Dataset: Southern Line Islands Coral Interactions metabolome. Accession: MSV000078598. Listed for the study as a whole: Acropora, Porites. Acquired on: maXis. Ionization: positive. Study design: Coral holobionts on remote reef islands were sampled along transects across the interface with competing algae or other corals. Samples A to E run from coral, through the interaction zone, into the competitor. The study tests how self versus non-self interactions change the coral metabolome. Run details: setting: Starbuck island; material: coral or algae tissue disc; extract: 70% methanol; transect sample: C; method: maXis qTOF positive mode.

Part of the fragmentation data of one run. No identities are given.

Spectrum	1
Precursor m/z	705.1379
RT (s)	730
m/z       intensité
-------------------
158.9663  19
226.9501  100
249.1216  12
251.1961  10
295.2277  10
362.9256  36
409.9209  10
419.2580  10
430.9185  11
465.2123  10
522.5988  13
532.3850  10
575.3968  11
701.5775  12
702.4283  21
702.5104  13
702.5482  10
703.3903  11
703.4526  13
703.4973  11
703.6203  13
705.1312  54
END

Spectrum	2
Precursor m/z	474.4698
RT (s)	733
m/z       intensité
-------------------
123.1159  67
156.0370  76
158.9620  78
175.0932  72
191.0288  66
193.1445  64
197.8979  75
219.1272  69
241.1319  64
252.2423  85
263.0839  67
281.1349  100
343.1447  70
347.2049  78
348.2552  64
352.2110  72
361.1654  69
405.3131  97
409.2681  76
431.3868  64
457.3107  64
472.4958  69
END

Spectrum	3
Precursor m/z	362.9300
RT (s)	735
m/z       intensité
-------------------
123.0786  13
138.8258  13
158.9644  87
165.0650  12
165.0880  12
223.0918  16
226.9512  35
229.0396  12
231.1046  12
233.0877  12
249.1817  15
261.0225  12
263.1297  12
275.1560  22
284.0339  13
317.2087  15
323.2493  12
347.2206  13
360.2480  12
361.2068  27
361.2351  48
361.2705  100
END

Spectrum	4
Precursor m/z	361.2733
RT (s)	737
m/z       intensité
-------------------
94.0774   43
128.1194  30
158.9652  100
179.1408  32
180.9870  32
189.0918  36
190.9740  52
191.0621  28
199.0310  22
217.0377  21
217.1052  25
228.1847  26
271.1513  27
295.1493  22
303.1644  42
304.1517  24
305.2043  33
306.2066  24
316.1848  27
318.6777  35
359.1632  26
359.2419  32
END

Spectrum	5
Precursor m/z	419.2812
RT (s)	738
m/z       intensité
-------------------
149.0512  13
165.0884  22
191.1554  14
193.0478  12
197.0785  14
216.9290  15
217.0756  14
291.1517  12
293.1384  18
294.1548  14
303.2080  13
305.1971  12
331.2996  21
351.2853  13
361.1950  13
373.2316  14
373.2817  15
389.2340  13
401.3027  23
417.2547  24
417.2967  23
419.2751  100
END

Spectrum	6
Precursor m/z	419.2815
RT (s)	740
m/z       intensité
-------------------
121.0209  39
137.0537  34
141.1025  42
173.0412  45
176.1166  36
237.1032  61
247.1731  37
254.1669  50
265.1736  40
303.1283  39
305.2110  34
319.1394  35
333.2333  37
347.1382  39
353.2316  36
374.3130  43
375.1375  41
417.1698  36
417.2460  100
417.2985  47
417.3384  38
417.3788  36
END

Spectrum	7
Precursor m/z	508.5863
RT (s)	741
m/z       intensité
-------------------
95.0839   26
139.0766  39
171.1000  27
177.0873  27
229.0995  29
250.9280  28
254.2841  52
262.1165  33
277.1853  30
279.1571  26
308.2087  30
335.2075  26
347.1569  25
393.2220  44
464.5199  64
465.5224  51
475.2858  28
492.5209  26
505.3231  100
505.5183  27
506.2790  62
506.3423  80
END

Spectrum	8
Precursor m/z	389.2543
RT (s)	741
m/z       intensité
-------------------
93.9538   7
95.0839   7
123.0431  8
133.0247  7
149.0245  7
178.9915  10
179.1113  7
181.0718  8
201.9957  7
207.0623  8
209.0748  8
235.1306  7
249.1027  9
299.1908  8
317.1869  7
329.1909  10
329.2162  8
331.1798  13
332.1987  11
387.2338  17
387.2840  26
389.2513  100
END

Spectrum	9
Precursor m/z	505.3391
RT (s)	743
m/z       intensité
-------------------
107.9623  27
155.0765  25
173.0818  25
182.0508  30
193.0874  23
203.1062  26
219.0214  25
251.1836  26
270.3134  23
271.2791  23
277.1391  33
277.1741  42
284.3019  23
288.1845  25
291.2232  29
443.3416  31
446.7552  25
447.3065  24
448.2836  24
502.3285  30
503.3148  100
503.3749  51
END

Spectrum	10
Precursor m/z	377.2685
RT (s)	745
m/z       intensité
-------------------
107.0111  21
123.0421  22
125.9747  19
173.0163  19
187.0964  21
193.0867  75
245.1325  24
255.1612  19
261.1154  20
263.1681  37
293.2511  23
307.1371  21
312.0962  22
317.1916  25
319.1840  33
321.2053  26
339.2444  20
362.2097  25
375.2032  39
375.2412  100
375.3242  29
375.7394  20
END

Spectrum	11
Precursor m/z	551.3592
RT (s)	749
m/z       intensité
-------------------
47.0221   26
174.1310  29
179.1437  27
180.8981  27
254.2866  34
255.2901  38
267.2363  26
282.3211  69
307.2562  28
323.1706  28
421.3193  31
464.5103  47
483.2762  26
506.5699  33
528.6772  27
548.3290  39
548.3605  27
549.2747  31
549.3331  72
549.3757  33
549.4341  47
551.3569  100
END

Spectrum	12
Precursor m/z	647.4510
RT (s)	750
m/z       intensité
-------------------
173.1185  33
226.9488  59
268.1314  30
284.2851  44
286.9795  38
295.1184  33
317.1835  32
335.2275  34
347.2979  29
350.2418  32
375.2534  30
395.2337  36
511.2582  32
515.4837  30
526.4775  32
613.6087  30
643.5549  34
644.4694  42
644.6087  31
645.3740  51
645.4972  100
645.5305  84
END
